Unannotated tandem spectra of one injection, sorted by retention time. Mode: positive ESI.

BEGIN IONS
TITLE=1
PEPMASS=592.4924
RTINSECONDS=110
557.4515 999
279.2303 546
532.3385 206
277.2169 178
592.4980 175
539.4454 102
575.4459 98
532.3154 88
463.3983 74
575.4702 61
473.2594 55
313.1775 43
187.1522 37
137.1331 37
534.3485 33
449.3702 33
447.3510 32
521.4382 31
539.4712 27
590.5067 26
556.4447 26
149.1027 25
END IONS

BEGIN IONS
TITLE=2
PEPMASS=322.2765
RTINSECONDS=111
322.2728 999
305.2376 148
229.2012 64
171.1158 55
305.2574 37
239.1577 33
281.1848 27
115.0743 11
81.0669 10
END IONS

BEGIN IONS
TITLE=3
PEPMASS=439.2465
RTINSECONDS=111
439.2497 999
319.1942 561
207.1019 117
379.2194 97
422.3570 60
107.0843 55
135.0776 54
159.1223 52
403.3531 47
379.1951 46
379.1470 34
171.1121 31
133.0676 30
263.1230 29
319.2381 21
95.0530 17
421.3525 12
379.1621 11
END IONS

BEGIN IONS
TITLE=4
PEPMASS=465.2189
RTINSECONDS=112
235.1489 999
331.1497 652
448.3548 630
465.2159 338
220.1234 295
223.1659 274
237.1649 241
430.3363 236
224.1727 218
412.3248 180
236.1550 175
409.1151 154
197.0643 142
281.1150 127
119.0835 124
384.3355 124
299.1138 110
447.3484 107
345.2016 106
175.1513 67
225.0692 57
117.0670 55
END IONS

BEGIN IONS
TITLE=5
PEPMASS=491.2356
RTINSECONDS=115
435.1671 999
229.0022 259
491.2314 221
183.0410 100
379.1058 68
165.0302 61
211.1272 32
117.0087 24
147.0213 22
END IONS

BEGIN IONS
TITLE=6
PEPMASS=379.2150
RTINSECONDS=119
319.1937 999
250.0850 414
232.0751 266
362.2051 68
177.0665 58
204.0834 35
203.0744 30
362.1911 24
204.0733 23
END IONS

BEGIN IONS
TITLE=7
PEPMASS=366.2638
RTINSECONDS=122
88.1135 999
366.2676 338
279.0894 101
88.0782 96
282.1749 23
END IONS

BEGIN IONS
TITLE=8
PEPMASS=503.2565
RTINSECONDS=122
503.2556 999
447.1906 651
313.1271 259
171.1189 163
486.2979 163
369.1899 142
227.0409 83
283.0896 62
444.2613 39
175.0228 24
143.0816 22
END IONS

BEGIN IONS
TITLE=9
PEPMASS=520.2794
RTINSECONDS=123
503.2560 999
447.1935 301
520.2843 193
313.1202 162
184.0755 68
227.0475 47
171.1231 37
447.1718 32
313.1362 29
257.0618 29
433.1490 22
END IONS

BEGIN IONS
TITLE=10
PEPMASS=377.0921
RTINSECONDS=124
377.0928 999
256.9596 352
321.0375 255
223.0506 180
261.0425 166
175.0132 120
217.0585 71
147.0153 71
321.0192 65
147.0285 59
129.0083 41
195.1264 34
129.0170 14
END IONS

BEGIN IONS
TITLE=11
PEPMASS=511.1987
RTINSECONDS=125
511.1996 999
455.1371 625
184.0721 527
493.3510 266
185.0759 142
104.1059 102
509.5703 36
492.3412 31
328.2815 23
105.1076 21
END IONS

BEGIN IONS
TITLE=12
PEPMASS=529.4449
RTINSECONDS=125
512.4056 999
119.0863 482
470.2710 456
527.7144 386
511.1901 380
329.2026 305
59.0644 226
89.0609 198
330.2149 153
327.2158 152
473.1213 137
493.3239 93
END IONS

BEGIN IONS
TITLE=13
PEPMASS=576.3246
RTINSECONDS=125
576.3250 999
531.2737 221
88.1132 109
119.0856 61
397.1985 33
411.1785 20
263.1292 20
133.0634 17
307.1212 15
235.1483 12
243.1043 7
574.4697 7
END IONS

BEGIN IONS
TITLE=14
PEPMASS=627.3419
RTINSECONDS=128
627.3414 999
97.0760 219
139.1217 63
574.4612 45
567.2513 15
END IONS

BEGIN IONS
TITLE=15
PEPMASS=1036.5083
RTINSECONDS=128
531.2733 999
548.3000 607
1036.5024 533
397.1971 50
547.2688 48
119.0839 31
411.1812 30
506.3571 27
307.1153 23
END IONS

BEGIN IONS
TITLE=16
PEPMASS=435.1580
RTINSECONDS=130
435.1592 999
399.3229 102
335.1779 70
323.0340 69
117.0081 35
59.0610 29
217.1495 28
379.1077 25
165.0334 25
229.0138 19
337.2066 12
END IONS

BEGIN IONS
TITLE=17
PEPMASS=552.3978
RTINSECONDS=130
511.1970 999
455.1334 862
552.4056 654
496.3396 504
535.2831 171
184.0712 80
478.3310 57
494.7693 41
119.0853 37
529.1915 24
104.1103 24
END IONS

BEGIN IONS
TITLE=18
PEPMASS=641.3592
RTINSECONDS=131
641.3505 999
111.0912 374
531.2585 176
153.1317 47
END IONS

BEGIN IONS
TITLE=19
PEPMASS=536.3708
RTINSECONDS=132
536.3688 999
519.3993 135
184.0715 129
518.3589 91
501.3922 74
104.1082 61
331.2980 32
347.2805 26
519.3779 16
104.1424 14
END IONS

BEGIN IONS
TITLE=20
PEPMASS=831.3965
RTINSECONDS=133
553.2555 999
831.3912 63
553.3039 43
795.4019 20
END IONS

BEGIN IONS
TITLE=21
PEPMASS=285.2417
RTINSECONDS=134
151.1041 999
253.2190 690
193.1954 603
142.0840 517
225.2263 488
95.0905 317
184.0984 294
229.1129 164
155.0286 135
142.0941 129
133.0979 125
END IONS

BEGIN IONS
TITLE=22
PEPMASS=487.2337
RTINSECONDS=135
487.2370 999
281.0676 213
235.1098 205
444.2426 191
217.1004 69
341.3021 48
151.0535 41
146.9774 25
151.0642 13
59.0617 12
353.1353 10
END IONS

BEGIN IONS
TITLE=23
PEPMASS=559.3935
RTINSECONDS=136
559.3930 999
506.4301 93
499.2165 44
524.4539 33
499.2794 25
319.2318 23
321.2368 21
319.2168 21
541.4636 19
261.2105 19
437.2032 17
317.2744 15
262.2163 13
395.2000 13
524.4258 13
317.2141 12
542.4340 12
541.4440 11
189.1588 11
430.2471 10
59.0617 10
395.1733 10
END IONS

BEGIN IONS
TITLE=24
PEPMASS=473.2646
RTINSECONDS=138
473.2668 999
59.0628 155
353.2339 103
413.2554 49
295.2022 47
353.1508 46
295.1880 42
455.3474 39
406.3396 12
355.2286 11
END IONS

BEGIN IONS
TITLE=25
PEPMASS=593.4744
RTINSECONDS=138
593.4760 999
575.4740 173
558.4613 132
557.4485 88
558.4929 73
551.4208 68
552.4399 67
295.1914 64
576.4622 60
296.1900 53
576.4974 40
552.4534 39
319.1982 30
575.4502 20
533.3719 19
139.1042 15
591.5889 10
123.1130 9
279.2285 7
END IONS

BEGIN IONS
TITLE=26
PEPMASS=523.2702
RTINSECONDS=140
523.2676 999
505.3456 254
506.3537 195
184.0753 169
506.3727 98
505.4440 98
463.2706 75
59.0593 63
505.4040 59
505.4293 59
487.4140 58
185.0684 47
235.1530 40
59.0676 33
487.4312 19
END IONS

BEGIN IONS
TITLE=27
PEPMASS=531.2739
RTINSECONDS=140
531.2750 999
119.0844 243
472.3102 118
263.1275 56
397.2090 47
411.1832 46
133.0663 42
235.1497 37
307.1179 28
397.1941 24
237.1603 14
279.1162 13
471.2969 12
471.3192 12
104.1042 11
199.1082 9
428.2842 9
253.1615 9
243.1027 9
277.1054 7
177.0919 7
111.0465 7
END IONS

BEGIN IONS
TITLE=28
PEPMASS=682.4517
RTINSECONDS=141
622.3431 999
554.3364 878
682.4509 356
546.3492 82
554.3624 77
459.2183 71
262.0797 57
104.1058 45
184.0722 30
620.2809 28
543.3286 26
524.7919 25
499.3837 25
562.3170 22
203.0067 21
END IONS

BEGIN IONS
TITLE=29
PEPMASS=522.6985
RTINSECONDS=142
184.0753 999
504.3557 484
506.3661 388
504.3189 194
125.0042 48
104.1085 33
END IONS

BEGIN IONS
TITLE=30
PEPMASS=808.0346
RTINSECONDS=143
546.3495 999
808.0365 276
487.2793 218
547.3796 26
END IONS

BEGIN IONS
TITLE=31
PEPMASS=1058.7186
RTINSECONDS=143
1058.7174 999
1047.7317 249
524.3737 80
546.3535 59
1048.7791 19
487.2974 11
1055.3087 10
797.0202 9
966.6329 9
487.2777 8
538.3674 6
526.3834 6
184.0730 6
726.3281 6
1048.7213 5
1048.7405 5
562.3419 5
525.3677 5
END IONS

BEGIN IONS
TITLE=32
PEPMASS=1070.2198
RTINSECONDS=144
546.3524 999
1070.2156 706
547.3562 313
487.2796 271
488.2802 37
END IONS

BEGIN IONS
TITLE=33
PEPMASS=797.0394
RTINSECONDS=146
546.3512 999
524.3701 658
797.0399 524
487.2783 144
506.3570 51
184.0735 39
104.1073 24
547.3516 22
END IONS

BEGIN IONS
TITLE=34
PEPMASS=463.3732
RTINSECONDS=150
463.3744 999
403.2148 447
428.3192 60
427.3520 50
286.2499 20
165.0902 11
445.3649 10
END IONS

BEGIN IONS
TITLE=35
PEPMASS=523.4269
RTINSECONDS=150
523.4261 999
403.2170 447
59.0620 219
505.4201 219
505.4441 215
506.3624 145
487.4270 118
463.1261 106
407.3867 100
469.3921 86
185.0733 81
463.2234 74
487.4066 73
463.3048 71
184.0774 65
505.3963 56
95.0830 43
235.1548 38
219.2105 37
505.3228 33
463.1823 32
59.0758 30
END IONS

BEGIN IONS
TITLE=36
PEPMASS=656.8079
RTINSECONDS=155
639.3118 999
637.3073 325
583.2510 298
656.8113 180
581.2405 99
527.1895 80
640.3096 63
582.2429 51
654.3447 35
525.1851 34
526.1806 33
638.3069 26
654.3221 25
581.2685 22
END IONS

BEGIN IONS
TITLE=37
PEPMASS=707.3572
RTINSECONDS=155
707.3628 999
71.0618 145
656.8020 35
637.2932 35
END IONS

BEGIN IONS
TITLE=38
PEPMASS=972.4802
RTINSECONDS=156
637.3049 999
654.3310 298
972.4801 235
581.2426 152
638.3126 36
525.1788 22
END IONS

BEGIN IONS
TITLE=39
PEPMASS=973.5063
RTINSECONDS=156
637.3049 999
638.3087 839
654.3315 285
655.3343 266
639.3101 253
581.2435 160
582.2476 113
656.3358 72
525.1791 31
583.2456 26
END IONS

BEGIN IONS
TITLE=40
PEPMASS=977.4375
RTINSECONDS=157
977.4337 999
659.2869 986
660.2941 36
END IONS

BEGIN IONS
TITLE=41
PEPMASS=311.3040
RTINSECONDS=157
311.3048 999
229.2306 158
186.2166 59
221.1164 48
293.2504 25
294.2029 24
265.2096 23
107.0876 22
81.0710 19
161.1004 9
161.1273 9
151.0700 9
95.0848 7
END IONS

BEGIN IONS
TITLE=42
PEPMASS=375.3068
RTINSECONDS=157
357.2922 999
229.9306 229
98.9809 75
123.1136 42
END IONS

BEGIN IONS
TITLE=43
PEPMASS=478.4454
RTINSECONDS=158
478.4406 999
88.1125 619
425.3342 84
461.3695 29
443.3470 29
END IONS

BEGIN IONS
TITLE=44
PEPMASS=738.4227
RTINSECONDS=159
738.4133 999
637.3032 246
102.1276 111
581.2393 78
102.0906 21
101.1076 9
525.1859 8
659.2672 7
END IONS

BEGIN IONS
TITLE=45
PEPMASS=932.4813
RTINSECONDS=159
637.3036 999
654.3284 638
932.4860 166
581.2384 101
END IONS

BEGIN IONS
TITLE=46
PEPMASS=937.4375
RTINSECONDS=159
937.4364 999
659.2863 984
301.1393 350
END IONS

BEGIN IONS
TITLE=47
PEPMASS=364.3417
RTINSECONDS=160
151.0962 999
364.3442 572
347.3188 470
89.0606 256
133.0857 108
153.0325 28
347.3548 21
END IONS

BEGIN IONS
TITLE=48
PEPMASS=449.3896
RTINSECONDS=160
431.3430 999
59.0626 169
403.3691 55
END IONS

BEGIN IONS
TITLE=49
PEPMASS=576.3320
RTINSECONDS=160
531.2830 999
576.3269 853
558.4557 518
119.0854 301
413.2968 236
397.2015 167
263.1205 136
531.2309 89
133.0612 74
531.2516 57
184.0731 52
111.0438 41
263.1337 21
END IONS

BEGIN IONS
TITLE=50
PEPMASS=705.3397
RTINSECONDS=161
705.3481 999
69.0502 202
645.3297 168
663.3259 86
645.3055 57
645.0778 28
69.0445 28
END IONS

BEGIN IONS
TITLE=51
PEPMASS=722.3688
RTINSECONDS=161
722.3760 999
637.3005 255
86.0715 137
219.1742 95
220.1724 68
662.2723 35
179.1063 29
184.0697 25
705.5092 24
662.2985 20
86.0985 17
133.0848 12
660.2725 12
END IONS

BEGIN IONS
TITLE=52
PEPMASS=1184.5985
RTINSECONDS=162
531.2725 999
1184.5972 577
637.3041 132
548.2972 88
397.1993 50
654.3272 40
411.1823 31
119.0852 24
END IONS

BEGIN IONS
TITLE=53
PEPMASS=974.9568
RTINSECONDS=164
637.3057 999
659.2887 853
974.9670 340
654.3402 138
654.3088 110
974.9458 103
581.2347 80
581.2535 73
659.2438 65
696.3925 54
637.3534 43
660.2780 39
656.3171 26
END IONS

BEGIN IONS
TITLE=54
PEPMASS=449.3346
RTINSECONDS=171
449.3335 999
59.0621 322
385.3414 98
431.3464 26
END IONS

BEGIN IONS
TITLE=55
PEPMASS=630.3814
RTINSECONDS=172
630.3820 999
531.2849 384
531.2690 380
100.1096 67
335.2206 41
119.0789 36
119.0854 12
67.0563 9
END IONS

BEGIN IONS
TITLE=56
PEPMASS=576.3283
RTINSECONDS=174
531.2780 999
576.3290 905
397.2005 404
119.0860 260
263.1324 123
434.1512 118
281.1675 101
404.3547 98
307.1248 92
558.4534 92
279.1566 88
280.1553 85
133.0629 77
205.0894 75
558.4316 69
390.3456 35
149.0292 29
147.1091 28
535.3655 27
END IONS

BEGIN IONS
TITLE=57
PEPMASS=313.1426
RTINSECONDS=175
149.0240 999
91.0559 848
313.1451 762
205.0849 410
295.2652 106
295.2300 79
57.0699 46
295.1864 26
END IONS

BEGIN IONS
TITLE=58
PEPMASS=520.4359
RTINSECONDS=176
503.4019 999
520.4326 462
223.1757 278
240.1692 268
467.3990 249
467.3813 213
251.2076 137
184.0748 137
443.2598 121
279.2182 120
279.2398 108
485.3727 95
205.1571 93
187.1368 79
167.1041 74
242.2755 67
485.3961 63
476.4016 63
55.0589 53
503.4264 48
191.1783 40
END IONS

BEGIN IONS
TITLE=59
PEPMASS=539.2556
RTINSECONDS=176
539.2549 999
159.0787 180
483.1995 121
175.0137 106
231.0766 83
107.0490 37
522.4406 35
522.4559 28
129.0671 14
253.1362 10
145.0690 7
131.0469 7
279.2194 5
261.1059 5
END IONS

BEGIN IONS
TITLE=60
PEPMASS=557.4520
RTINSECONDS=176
540.2576 999
484.1913 151
175.0138 104
159.0820 88
539.2509 76
373.1038 47
540.1345 38
521.4282 37
231.0804 31
117.0690 31
160.0759 21
59.0633 20
END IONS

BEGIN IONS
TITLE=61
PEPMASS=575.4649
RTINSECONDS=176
575.4611 999
557.4633 237
433.1605 214
403.3585 209
280.1685 207
433.1448 174
377.0896 171
149.0241 153
539.4487 111
463.3429 103
279.1565 94
461.3594 86
271.2044 86
433.3448 83
279.1103 80
205.0835 69
447.3496 59
206.0966 57
321.0242 57
59.0606 55
521.4362 55
335.1623 44
END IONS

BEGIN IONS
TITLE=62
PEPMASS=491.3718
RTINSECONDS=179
491.3725 999
482.8528 539
474.2649 214
474.3169 137
89.0565 123
269.2861 80
456.3229 70
87.0454 61
133.0931 57
59.0617 25
END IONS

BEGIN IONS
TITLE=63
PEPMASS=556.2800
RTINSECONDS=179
539.2574 999
556.2811 292
373.0986 187
159.0827 182
371.1024 129
357.0640 114
539.2992 109
355.0629 88
483.1768 57
372.1192 52
225.0647 50
175.0122 49
231.0705 41
223.0555 40
223.0719 30
371.2267 26
371.0888 26
END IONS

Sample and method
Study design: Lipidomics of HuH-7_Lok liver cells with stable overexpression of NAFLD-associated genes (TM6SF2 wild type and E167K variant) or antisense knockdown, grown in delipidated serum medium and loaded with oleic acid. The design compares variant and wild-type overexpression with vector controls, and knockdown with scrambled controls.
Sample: run type: pooled QC; method: positive mode QTOF
Study: Metabolomics Workbench ST000680 - GNPS - Functional genomics study on Non Alcoholic fatty liver disease (NAFLD) - part III
MassIVE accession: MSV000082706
